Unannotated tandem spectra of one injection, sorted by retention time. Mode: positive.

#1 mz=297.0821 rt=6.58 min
m/e|Relative intensity
207.035|0.062
209.009|0.101
223.029|0.066
225.045|0.456
227.022|0.161
265.018|0.170
267.001|0.674
267.999|0.088
281.051|0.465
282.052|0.082
283.030|1.000
284.033|0.182
285.030|0.093
297.082|0.122

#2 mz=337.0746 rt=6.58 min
m/e|Relative intensity
187.029|0.033
195.032|0.036
202.111|0.019
221.014|0.022
223.065|0.027
224.045|0.015
225.050|0.041
226.056|0.023
228.030|0.019
299.060|0.059
300.066|0.035
302.060|0.045
322.256|0.023
337.075|1.000

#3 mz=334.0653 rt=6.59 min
m/e|Relative intensity
195.030|0.102
223.028|0.076
223.063|1.000
224.066|0.306
225.043|0.871
226.041|0.173
227.033|0.122
281.049|0.106
283.030|0.114
297.086|0.182
298.087|0.106
299.063|0.332
300.061|0.132
334.070|0.074

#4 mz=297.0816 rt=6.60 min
m/e|Relative intensity
207.030|0.091
209.012|0.178
225.043|0.397
226.043|0.139
229.001|0.174
265.022|0.119
266.998|0.601
268.988|0.106
281.053|0.176
282.051|0.158
283.030|1.000
284.030|0.161
285.027|0.217
297.084|0.312

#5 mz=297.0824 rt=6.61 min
m/e|Relative intensity
93.068|0.109
133.051|0.101
216.982|0.101
225.041|0.577
227.019|0.177
240.948|0.133
241.044|0.133
250.930|0.109
265.016|0.121
266.998|0.359
281.058|0.117
282.051|0.121
283.029|1.000
284.034|0.137

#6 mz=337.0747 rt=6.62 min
m/e|Relative intensity
226.041|0.068
245.019|0.082
250.182|0.075
269.993|0.064
277.168|0.107
299.092|0.129
300.064|0.061
303.054|0.071
303.259|0.061
308.009|0.086
317.086|0.082
335.220|0.068
335.287|0.100
337.076|1.000

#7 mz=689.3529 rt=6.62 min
m/e|Relative intensity
117.065|0.071
173.048|0.044
375.992|0.046
390.137|0.046
405.211|0.048
465.213|0.137
466.210|0.081
501.360|0.061
554.277|0.046
586.886|0.063
624.196|0.057
640.332|0.057
687.320|0.063
689.354|1.000

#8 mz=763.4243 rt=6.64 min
m/e|Relative intensity
173.128|0.120
281.083|0.102
286.169|0.116
311.130|0.109
374.202|0.162
384.122|0.194
469.201|0.158
521.194|0.232
542.284|0.141
544.376|0.268
549.185|0.120
551.205|0.102
724.050|0.116
763.425|1.000

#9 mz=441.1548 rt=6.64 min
m/e|Relative intensity
164.079|0.168
182.081|0.115
252.077|0.108
265.047|0.105
295.131|0.122
315.086|0.357
343.080|0.686
344.091|1.000
345.081|0.248
413.132|0.112
427.103|0.133
434.180|0.129
434.689|0.112
441.154|0.357

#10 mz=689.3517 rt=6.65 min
m/e|Relative intensity
195.011|0.081
201.012|0.078
260.991|0.081
269.039|0.070
278.218|0.076
361.179|0.084
375.191|0.065
466.196|0.089
466.231|0.068
504.845|0.078
561.178|0.073
582.856|0.105
671.231|0.065
689.345|1.000

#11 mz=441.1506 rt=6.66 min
m/e|Relative intensity
117.105|0.122
121.031|0.176
231.121|0.122
297.042|0.161
315.077|0.234
316.152|0.151
329.061|0.146
343.081|0.810
344.087|1.000
345.093|0.380
365.161|0.146
408.984|0.171
439.258|0.146
441.145|0.322

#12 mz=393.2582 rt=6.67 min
m/e|Relative intensity
173.120|0.040
196.963|0.042
203.066|0.033
234.082|0.035
241.164|0.033
318.983|0.033
334.173|0.049
349.848|0.030
354.027|0.030
391.002|0.030
391.132|0.046
391.215|0.043
391.243|0.075
393.260|1.000

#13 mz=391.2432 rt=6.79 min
m/e|Relative intensity
101.022|0.036
272.092|0.045
309.194|0.047
313.069|0.040
323.163|0.053
331.087|0.068
334.171|0.038
349.168|0.045
356.092|0.039
367.191|0.046
369.191|0.040
389.122|0.119
389.187|0.074
391.242|1.000

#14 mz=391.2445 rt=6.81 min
m/e|Relative intensity
99.079|0.209
139.072|0.124
151.071|0.120
153.996|0.138
164.156|0.116
197.003|0.124
215.057|0.124
257.064|0.133
320.238|0.209
325.071|0.151
327.697|0.164
368.093|0.147
389.129|0.267
391.243|1.000

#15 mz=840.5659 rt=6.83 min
m/e|Relative intensity
173.094|0.125
233.184|0.172
257.069|0.117
299.119|0.159
331.143|0.134
334.173|0.117
395.084|0.142
420.171|0.117
465.240|0.125
659.294|0.113
659.460|0.146
823.540|0.130
837.444|0.188
840.570|1.000

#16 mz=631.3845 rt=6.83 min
m/e|Relative intensity
117.090|0.254
154.943|0.143
266.115|0.101
291.206|0.098
334.193|0.118
351.193|0.226
352.183|0.153
362.874|0.105
436.266|0.115
470.669|0.157
588.739|0.105
629.008|0.105
629.397|0.112
631.386|1.000

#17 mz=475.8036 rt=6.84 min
m/e|Relative intensity
89.058|0.887
133.084|0.655
144.078|0.591
147.082|0.289
177.120|0.373
210.115|0.521
221.139|0.373
232.133|0.282
254.139|0.578
315.218|1.000
337.234|0.310
349.184|0.275
456.812|0.472
467.289|0.810

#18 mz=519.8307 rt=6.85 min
m/e|Relative intensity
89.058|0.650
131.068|0.362
133.085|1.000
155.098|0.485
177.112|0.767
188.104|0.650
191.105|0.429
199.124|0.454
210.116|0.552
232.131|0.521
243.158|0.368
254.145|0.417
348.232|0.429
370.739|0.423

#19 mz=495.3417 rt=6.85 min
m/e|Relative intensity
89.061|0.203
133.087|0.226
210.117|0.274
230.162|0.132
232.123|0.220
254.142|0.186
326.701|0.142
348.223|0.257
451.240|0.149
460.466|0.128
481.255|0.203
486.821|0.128
487.324|0.206
493.309|1.000

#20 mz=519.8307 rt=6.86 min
m/e|Relative intensity
89.060|0.667
133.084|1.000
168.107|0.370
177.111|0.479
210.121|0.333
243.147|0.540
254.146|0.751
293.203|0.321
298.174|0.352
349.182|0.485
481.258|0.558
500.822|0.339
509.333|0.655
511.316|0.491

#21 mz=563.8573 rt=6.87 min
m/e|Relative intensity
89.060|1.000
133.087|0.603
134.088|0.228
177.111|0.661
188.130|0.237
199.122|0.281
210.115|0.219
221.134|0.303
232.131|0.232
276.152|0.277
397.246|0.219
552.867|0.420
555.844|0.219
563.852|0.607

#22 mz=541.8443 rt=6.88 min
m/e|Relative intensity
89.058|1.000
133.088|0.715
177.112|0.755
210.117|0.318
221.134|0.483
232.130|0.417
243.150|0.265
261.126|0.271
265.164|0.324
303.237|0.271
349.223|0.258
370.737|0.298
481.258|0.271
539.276|0.437

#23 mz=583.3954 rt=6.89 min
m/e|Relative intensity
89.058|0.238
133.085|0.292
177.112|0.228
188.108|0.272
232.118|0.158
254.143|0.282
265.163|0.173
418.149|0.163
464.333|0.158
467.940|0.188
520.406|0.168
526.297|0.168
574.875|0.223
581.367|1.000

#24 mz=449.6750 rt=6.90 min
m/e|Relative intensity
84.046|0.127
130.049|0.518
133.084|0.076
243.040|0.114
282.113|0.111
283.100|0.079
289.112|0.081
312.133|0.096
367.188|0.109
369.140|0.090
418.158|0.083
441.156|0.260
441.672|0.162
449.671|1.000

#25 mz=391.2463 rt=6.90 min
m/e|Relative intensity
147.031|0.134
149.009|0.116
157.038|0.171
228.045|0.130
293.266|0.120
331.083|0.361
344.251|0.148
345.166|0.213
347.172|0.167
373.141|0.116
375.100|0.120
389.126|0.417
389.230|0.190
391.244|1.000

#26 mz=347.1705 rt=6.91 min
m/e|Relative intensity
89.059|0.076
97.028|0.087
120.024|0.076
156.036|0.274
177.040|0.063
191.031|0.100
192.045|0.074
217.061|0.084
224.939|0.058
228.059|0.066
231.089|0.061
248.227|0.087
331.218|0.074
347.173|1.000

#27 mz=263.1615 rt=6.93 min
m/e|Relative intensity
145.104|0.111
156.039|0.088
201.959|0.130
204.194|0.141
221.005|0.050
225.045|0.141
241.079|0.126
243.046|0.115
253.157|0.092
261.127|0.118
263.162|1.000

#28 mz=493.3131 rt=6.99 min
m/e|Relative intensity
121.092|0.131
125.107|0.099
147.127|0.089
171.066|0.122
207.048|0.099
263.238|0.127
274.143|0.155
305.175|0.094
307.131|0.103
396.210|0.094
413.109|0.099
437.134|0.117
461.216|0.141
493.314|1.000

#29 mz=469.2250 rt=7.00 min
m/e|Relative intensity
161.132|0.080
183.042|0.085
281.106|0.150
299.126|0.185
312.065|0.080
322.124|0.190
359.205|0.110
379.697|0.093
435.756|0.085
460.222|1.000
460.720|0.794
461.233|0.208
461.732|0.085
469.226|0.286

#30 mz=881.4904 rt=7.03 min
m/e|Relative intensity
119.085|0.182
135.116|0.130
147.115|0.229
207.141|0.186
209.147|0.154
215.928|0.130
259.203|0.312
281.177|0.625
333.246|0.344
539.323|0.198
539.368|0.680
557.384|1.000
558.366|0.209
879.493|0.190

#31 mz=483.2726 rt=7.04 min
m/e|Relative intensity
83.088|0.086
121.059|0.065
195.176|0.068
203.026|0.051
247.064|0.056
269.163|0.091
276.922|0.082
311.261|1.000
312.266|0.201
337.005|0.061
345.101|0.070
453.259|0.072
475.298|0.093
476.253|0.061

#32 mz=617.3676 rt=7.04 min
m/e|Relative intensity
121.068|0.149
149.100|0.306
164.123|0.136
181.062|0.123
239.162|0.128
252.968|0.149
267.158|0.174
278.909|0.128
334.144|0.128
476.972|0.149
562.331|0.140
603.414|0.166
614.472|0.128
617.366|1.000

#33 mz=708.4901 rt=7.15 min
m/e|Relative intensity
109.098|0.155
115.076|0.160
129.065|0.165
147.081|0.223
201.137|0.151
206.066|0.136
325.055|0.170
422.946|0.165
440.218|0.155
551.372|0.146
554.505|0.146
691.468|0.146
692.483|0.219
708.490|1.000

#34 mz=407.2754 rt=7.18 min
m/e|Relative intensity
95.080|0.098
167.069|0.094
210.159|0.118
219.101|0.106
230.136|0.129
254.180|0.137
330.085|0.098
334.101|0.098
335.064|0.102
337.081|0.153
358.999|0.125
364.202|0.102
405.261|0.447
407.279|1.000

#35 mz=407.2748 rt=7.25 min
m/e|Relative intensity
81.037|0.127
129.059|0.091
203.105|0.116
217.075|0.102
293.105|0.091
298.972|0.091
299.131|0.087
302.092|0.087
308.179|0.116
319.960|0.113
354.911|0.116
357.161|0.156
405.259|0.869
407.273|1.000

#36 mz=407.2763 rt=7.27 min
m/e|Relative intensity
109.100|0.073
121.110|0.087
129.964|0.080
183.034|0.105
201.125|0.084
281.107|0.112
282.114|0.108
299.114|0.129
395.101|0.073
405.127|0.073
405.216|0.119
405.260|0.759
405.310|0.091
407.277|1.000

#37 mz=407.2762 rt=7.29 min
m/e|Relative intensity
79.055|0.134
177.113|0.091
227.225|0.084
231.949|0.074
232.129|0.077
233.028|0.074
239.089|0.094
249.039|0.074
265.057|0.084
350.159|0.074
353.190|0.101
391.171|0.077
405.260|0.755
407.275|1.000

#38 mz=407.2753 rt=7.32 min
m/e|Relative intensity
199.000|0.075
207.132|0.082
217.032|0.079
267.104|0.082
284.959|0.129
303.965|0.097
320.865|0.079
321.890|0.118
329.146|0.115
364.960|0.082
390.062|0.118
405.213|0.305
405.257|1.000
407.277|0.835

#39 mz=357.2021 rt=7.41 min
m/e|Relative intensity
96.089|0.043
116.983|0.048
121.098|0.043
139.075|0.087
189.108|0.050
217.084|0.050
227.132|0.041
246.004|0.070
283.083|0.053
310.093|0.077
329.199|0.048
340.241|0.062
355.181|0.053
357.203|1.000

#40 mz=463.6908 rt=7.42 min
m/e|Relative intensity
84.047|0.100
85.048|0.071
130.050|0.447
177.032|0.177
335.261|0.081
383.154|0.168
402.669|0.084
426.176|0.317
426.678|0.216
448.181|0.140
455.182|0.188
459.218|0.077
460.218|0.098
463.691|1.000

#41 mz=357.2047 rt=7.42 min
m/e|Relative intensity
91.057|0.107
99.987|0.123
109.102|0.131
121.060|0.098
121.072|0.094
125.092|0.098
162.064|0.094
167.023|0.119
175.106|0.115
199.066|0.098
276.200|0.098
304.848|0.148
310.161|0.098
357.202|1.000

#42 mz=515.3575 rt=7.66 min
m/e|Relative intensity
89.062|0.338
121.064|0.530
133.088|0.899
147.078|0.260
166.091|0.224
221.143|0.219
233.190|0.493
277.218|0.393
278.222|0.228
403.231|0.840
404.231|0.338
512.407|0.438
513.395|0.406
515.365|1.000

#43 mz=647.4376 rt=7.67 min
m/e|Relative intensity
87.042|0.159
89.060|0.332
133.087|0.377
135.084|0.123
165.090|0.100
177.111|0.294
221.138|0.114
255.160|0.137
277.214|0.360
303.233|0.116
395.209|0.102
535.317|0.171
536.307|0.168
647.442|1.000

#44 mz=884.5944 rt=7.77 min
m/e|Relative intensity
122.071|0.065
133.085|0.252
149.104|0.061
209.096|0.116
211.130|0.063
233.187|0.110
234.200|0.061
235.146|0.059
252.011|0.073
277.213|0.171
313.271|0.079
728.075|0.061
801.298|0.075
884.597|1.000

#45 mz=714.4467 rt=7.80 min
m/e|Relative intensity
171.060|0.026
199.090|0.026
215.086|0.026
287.151|0.051
304.142|0.030
331.176|0.026
333.168|0.030
375.193|0.027
463.253|0.046
710.508|0.028
711.369|0.030
711.497|0.058
712.505|0.033
714.447|1.000

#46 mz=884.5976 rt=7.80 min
m/e|Relative intensity
87.040|0.076
133.084|0.127
147.085|0.097
149.132|0.082
233.150|0.082
233.189|0.399
277.221|0.106
280.884|0.076
387.220|0.088
465.211|0.079
589.011|0.079
867.555|0.211
868.558|0.079
884.596|1.000

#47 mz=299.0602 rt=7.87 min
m/e|Relative intensity
121.107|0.071
150.071|0.056
163.023|0.071
225.038|0.036
248.986|0.051
266.997|0.122
268.152|0.063
268.989|0.069
281.045|0.109
283.033|0.160
284.024|0.112
287.001|0.041
294.159|0.046
299.060|1.000

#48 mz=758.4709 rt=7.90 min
m/e|Relative intensity
243.120|0.091
271.155|0.040
296.989|0.032
375.200|0.051
382.208|0.035
419.230|0.050
451.301|0.037
507.279|0.059
700.388|0.037
737.499|0.036
747.322|0.040
754.538|0.103
756.530|0.049
758.473|1.000

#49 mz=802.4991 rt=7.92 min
m/e|Relative intensity
217.065|0.043
221.131|0.037
223.132|0.037
243.115|0.045
275.187|0.041
287.152|0.043
375.195|0.098
567.304|0.070
798.533|0.163
798.584|0.123
799.574|0.053
800.416|0.046
800.962|0.041
802.503|1.000

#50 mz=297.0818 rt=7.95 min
m/e|Relative intensity
85.078|0.105
103.043|0.114
123.115|0.109
199.965|0.131
225.036|0.288
265.020|0.148
266.997|0.646
267.998|0.240
269.947|0.175
281.050|0.345
283.030|1.000
284.026|0.367
285.016|0.170
297.081|0.157

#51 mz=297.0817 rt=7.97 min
m/e|Relative intensity
193.003|0.116
223.026|0.156
224.032|0.123
225.037|0.214
226.053|0.159
227.029|0.149
262.101|0.098
265.018|0.308
266.021|0.091
266.064|0.101
267.005|0.457
281.048|0.257
282.057|0.214
283.031|1.000

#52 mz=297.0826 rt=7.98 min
m/e|Relative intensity
95.047|0.233
142.996|0.322
165.090|0.367
224.030|0.233
250.923|0.378
267.001|1.000
267.277|0.244
267.995|0.456
274.951|0.322
276.139|0.311
282.981|0.289
283.031|0.444
283.171|0.267
285.020|0.233

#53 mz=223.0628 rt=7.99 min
m/e|Relative intensity
159.946|0.534
170.976|0.600
197.098|0.567
198.959|1.000
207.139|0.667
209.005|0.667

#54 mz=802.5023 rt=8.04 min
m/e|Relative intensity
89.062|0.049
216.098|0.049
243.116|0.043
279.225|0.045
316.758|0.049
375.194|0.080
486.804|0.058
506.152|0.043
569.026|0.045
730.973|0.052
781.527|0.056
798.556|0.122
799.554|0.083
802.500|1.000

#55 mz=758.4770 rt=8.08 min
m/e|Relative intensity
123.084|0.032
166.090|0.030
177.116|0.032
199.101|0.029
221.941|0.029
343.151|0.028
353.161|0.042
433.129|0.033
463.247|0.030
524.300|0.029
737.503|0.031
754.524|0.053
755.521|0.077
758.474|1.000

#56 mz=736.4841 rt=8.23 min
m/e|Relative intensity
89.057|0.187
121.064|0.212
131.066|0.107
133.087|0.371
135.056|0.077
149.096|0.079
162.152|0.077
165.091|0.100
233.191|0.338
234.195|0.084
274.967|0.084
277.216|0.161
285.059|0.077
736.485|1.000

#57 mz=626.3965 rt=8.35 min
m/e|Relative intensity
391.196|0.075
463.200|0.072
489.227|0.074
517.226|0.084
518.226|0.103
532.204|0.058
545.230|0.062
565.241|0.058
573.211|0.087
605.246|0.117
623.250|0.728
623.443|0.089
624.254|0.336
626.394|1.000

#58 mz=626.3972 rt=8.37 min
m/e|Relative intensity
171.065|0.069
231.010|0.036
274.130|0.036
375.197|0.038
418.215|0.057
419.222|0.043
503.238|0.050
529.226|0.046
577.234|0.045
605.246|0.072
606.430|0.056
623.242|0.116
624.249|0.075
626.396|1.000

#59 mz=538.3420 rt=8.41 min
m/e|Relative intensity
89.057|0.121
127.035|0.057
135.089|0.032
165.093|0.038
166.094|0.046
177.111|0.041
188.066|0.066
287.142|0.089
290.110|0.043
301.277|0.073
392.179|0.044
432.746|0.041
535.283|0.048
538.340|1.000

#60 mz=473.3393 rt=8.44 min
m/e|Relative intensity
89.060|0.035
121.064|0.028
133.086|0.154
177.110|0.059
199.125|0.026
209.120|0.033
233.188|0.072
277.217|0.115
315.182|0.034
359.209|0.143
360.211|0.031
409.234|0.031
471.335|0.035
473.345|1.000

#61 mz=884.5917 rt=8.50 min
m/e|Relative intensity
87.041|0.201
133.084|0.275
190.120|0.113
211.138|0.106
233.200|0.292
277.214|0.215
283.149|0.113
313.276|0.194
521.380|0.190
541.473|0.116
629.239|0.116
867.561|0.236
868.578|0.236
884.592|1.000

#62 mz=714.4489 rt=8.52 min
m/e|Relative intensity
167.093|0.042
171.060|0.086
199.092|0.042
215.086|0.043
218.074|0.048
233.190|0.039
347.171|0.040
375.199|0.043
393.205|0.044
435.226|0.070
463.256|0.048
641.352|0.072
710.493|0.038
714.448|1.000

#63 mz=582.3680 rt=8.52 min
m/e|Relative intensity
127.036|0.041
155.059|0.059
156.085|0.047
171.061|0.064
243.121|0.090
257.107|0.039
276.946|0.039
300.157|0.040
365.722|0.043
469.239|0.046
511.224|0.043
529.214|0.070
579.322|0.048
582.368|1.000

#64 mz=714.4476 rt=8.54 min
m/e|Relative intensity
99.056|0.035
155.069|0.040
199.094|0.083
227.118|0.039
243.117|0.042
287.139|0.041
303.133|0.034
375.202|0.037
463.253|0.064
674.535|0.040
711.445|0.041
711.576|0.035
712.492|0.034
714.449|1.000

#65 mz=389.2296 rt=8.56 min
m/e|Relative intensity
115.039|0.127
133.088|0.127
145.073|0.084
205.092|0.097
223.072|0.211
313.137|0.105
331.082|0.093
341.056|0.105
344.058|0.118
345.382|0.118
360.087|0.093
382.189|0.114
387.222|0.359
389.232|1.000

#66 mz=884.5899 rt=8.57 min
m/e|Relative intensity
89.057|0.149
121.063|0.154
133.085|0.170
175.096|0.178
177.109|0.112
211.027|0.137
233.192|0.208
243.123|0.112
259.207|0.112
414.167|0.137
430.160|0.116
456.914|0.137
871.452|0.116
884.590|1.000

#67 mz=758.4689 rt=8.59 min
m/e|Relative intensity
147.094|0.042
160.117|0.041
171.062|0.076
199.086|0.047
243.127|0.076
244.125|0.037
287.122|0.038
421.163|0.037
427.419|0.051
435.238|0.041
523.245|0.037
721.022|0.037
754.532|0.107
758.474|1.000

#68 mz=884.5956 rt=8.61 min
m/e|Relative intensity
89.061|0.104
175.117|0.129
234.193|0.082
251.132|0.097
260.214|0.085
277.220|0.151
463.188|0.094
466.064|0.088
541.387|0.104
569.172|0.079
720.664|0.079
823.906|0.097
867.574|0.113
884.599|1.000

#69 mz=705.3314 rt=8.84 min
m/e|Relative intensity
89.060|0.143
133.083|0.130
147.079|0.120
165.094|0.131
233.194|0.157
277.212|0.199
475.211|0.154
535.235|0.223
536.227|0.083
608.264|1.000
609.268|0.493
610.256|0.065
691.465|0.176
692.467|0.061

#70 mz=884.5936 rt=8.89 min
m/e|Relative intensity
91.050|0.107
117.076|0.104
121.063|0.100
122.071|0.129
133.085|0.146
147.081|0.157
167.108|0.118
177.126|0.107
209.126|0.104
211.139|0.104
233.188|0.375
398.079|0.146
882.557|0.114
884.597|1.000

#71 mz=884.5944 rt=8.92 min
m/e|Relative intensity
163.110|0.113
175.138|0.117
259.204|0.113
277.219|0.277
287.160|0.139
303.229|0.186
307.189|0.156
309.187|0.108
383.228|0.160
495.194|0.143
531.275|0.203
867.556|0.160
868.570|0.260
884.592|1.000

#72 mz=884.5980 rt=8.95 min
m/e|Relative intensity
89.052|0.107
133.080|0.099
147.066|0.068
159.104|0.065
221.135|0.080
233.193|0.121
238.054|0.065
544.408|0.065
607.265|0.092
795.851|0.068
867.568|0.169
868.583|0.075
880.486|0.065
884.601|1.000

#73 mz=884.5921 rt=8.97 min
m/e|Relative intensity
89.059|0.211
133.083|0.144
149.097|0.107
177.109|0.107
231.135|0.094
233.189|0.184
246.099|0.137
278.048|0.104
313.273|0.107
401.476|0.104
549.268|0.100
634.018|0.114
777.194|0.127
884.600|1.000

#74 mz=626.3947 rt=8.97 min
m/e|Relative intensity
121.067|0.025
131.069|0.022
259.113|0.027
271.141|0.033
278.225|0.023
287.145|0.031
347.155|0.037
493.342|0.023
553.220|0.072
586.261|0.024
623.235|0.024
623.285|0.024
623.444|0.024
626.394|1.000

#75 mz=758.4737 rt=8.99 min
m/e|Relative intensity
121.065|0.073
133.086|0.053
175.139|0.050
259.115|0.069
277.217|0.045
303.139|0.069
375.192|0.064
419.219|0.089
463.262|0.045
531.269|0.065
570.967|0.045
739.495|0.050
756.441|0.050
758.474|1.000

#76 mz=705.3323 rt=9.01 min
m/e|Relative intensity
89.057|0.119
121.066|0.109
133.084|0.252
177.109|0.178
221.137|0.091
233.192|0.320
277.214|0.294
475.215|0.086
607.241|0.102
608.260|1.000
609.268|0.332
610.270|0.141
691.453|0.407
692.463|0.120

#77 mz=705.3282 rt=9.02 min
m/e|Relative intensity
89.060|0.125
121.066|0.115
131.071|0.098
133.083|0.122
165.091|0.101
177.108|0.141
233.190|0.449
277.215|0.240
475.208|0.098
535.251|0.130
608.261|1.000
609.269|0.604
691.459|0.303
692.444|0.094

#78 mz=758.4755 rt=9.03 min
m/e|Relative intensity
89.061|0.048
174.051|0.036
217.181|0.035
243.125|0.086
277.214|0.070
279.226|0.047
303.143|0.051
331.168|0.045
419.223|0.054
685.371|0.035
737.192|0.038
754.470|0.046
754.517|0.035
758.475|1.000

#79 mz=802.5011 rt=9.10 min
m/e|Relative intensity
148.082|0.038
165.081|0.030
259.111|0.045
277.066|0.031
327.298|0.034
375.194|0.031
409.918|0.033
463.260|0.054
552.301|0.041
567.303|0.084
729.425|0.064
798.535|0.038
799.549|0.031
802.501|1.000

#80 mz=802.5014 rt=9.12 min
m/e|Relative intensity
151.067|0.035
171.061|0.041
183.077|0.034
185.079|0.034
302.671|0.035
347.160|0.045
479.261|0.034
608.238|0.056
609.782|0.050
626.446|0.036
630.682|0.039
781.512|0.040
798.556|0.169
802.503|1.000

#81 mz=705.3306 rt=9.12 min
m/e|Relative intensity
89.061|0.078
133.086|0.101
150.067|0.089
233.188|0.255
277.220|0.212
475.201|0.121
476.215|0.086
535.231|0.079
536.241|0.110
608.259|1.000
609.263|0.377
610.262|0.110
691.459|0.275
692.474|0.090

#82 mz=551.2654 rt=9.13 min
m/e|Relative intensity
375.169|0.047
407.223|0.062
413.677|0.037
421.296|0.044
433.162|0.044
436.219|0.039
449.251|0.039
460.234|0.039
477.282|0.058
493.259|0.055
521.257|0.086
534.263|0.058
549.248|0.461
551.268|1.000

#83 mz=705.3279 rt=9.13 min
m/e|Relative intensity
89.059|0.292
133.085|0.259
177.110|0.158
233.190|0.415
277.219|0.251
278.217|0.095
475.214|0.172
476.218|0.153
535.241|0.147
607.259|0.103
608.261|1.000
609.260|0.260
691.460|0.441
692.471|0.183

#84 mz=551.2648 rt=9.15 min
m/e|Relative intensity
215.963|0.065
233.191|0.067
421.231|0.108
433.206|0.129
434.207|0.081
435.220|0.179
446.194|0.096
461.228|0.092
493.252|0.073
521.254|0.281
522.244|0.106
533.248|0.110
549.252|1.000
551.259|0.536

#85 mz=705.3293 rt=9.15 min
m/e|Relative intensity
89.059|0.708
121.065|0.161
133.088|0.430
147.079|0.222
149.095|0.164
150.065|0.140
221.135|0.184
233.187|0.600
277.215|0.582
603.399|0.155
608.264|1.000
609.273|0.488
691.463|0.982
692.472|0.538

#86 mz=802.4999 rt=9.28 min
m/e|Relative intensity
89.059|0.126
183.104|0.043
209.117|0.043
213.108|0.050
290.137|0.056
371.222|0.046
419.231|0.052
420.339|0.049
523.264|0.052
590.392|0.044
798.552|0.099
799.518|0.046
799.594|0.056
802.502|1.000

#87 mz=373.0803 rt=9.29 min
m/e|Relative intensity
248.991|0.071
268.975|0.211
276.100|0.093
286.079|0.084
305.897|0.068
317.052|0.124
332.108|0.096
345.065|0.081
347.075|0.071
354.979|0.065
355.070|1.000
356.072|0.288
357.065|0.217
373.076|0.127

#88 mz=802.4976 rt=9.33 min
m/e|Relative intensity
232.086|0.065
233.189|0.076
234.192|0.092
271.152|0.132
305.049|0.054
375.192|0.079
419.223|0.058
435.216|0.088
607.281|0.052
729.402|0.090
745.715|0.063
798.544|0.098
799.555|0.107
802.503|1.000

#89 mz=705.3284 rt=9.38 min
m/e|Relative intensity
89.060|0.199
133.085|0.139
165.088|0.063
177.116|0.058
233.191|0.154
277.215|0.153
447.218|0.068
475.206|0.154
535.231|0.120
607.257|0.084
608.265|1.000
609.262|0.457
691.461|0.165
692.461|0.077

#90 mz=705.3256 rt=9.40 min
m/e|Relative intensity
89.059|0.272
121.065|0.107
133.083|0.158
177.112|0.103
233.191|0.191
277.215|0.349
447.214|0.198
475.203|0.192
476.222|0.093
535.234|0.146
608.261|1.000
609.266|0.563
691.463|0.341
703.473|0.112

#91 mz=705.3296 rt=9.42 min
m/e|Relative intensity
89.062|0.187
121.066|0.224
133.087|0.250
233.188|0.357
277.220|0.239
321.240|0.123
475.206|0.269
505.221|0.144
549.251|0.116
607.244|0.116
608.265|1.000
609.259|0.237
691.460|0.361
692.472|0.191

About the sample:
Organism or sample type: Citrus sinensis
Acquired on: maXis 4G
Extract: ethanol (100%)
Material: leaf
Project: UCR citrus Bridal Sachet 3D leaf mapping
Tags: citrus, orange, HLB, greening, leaf
Accession: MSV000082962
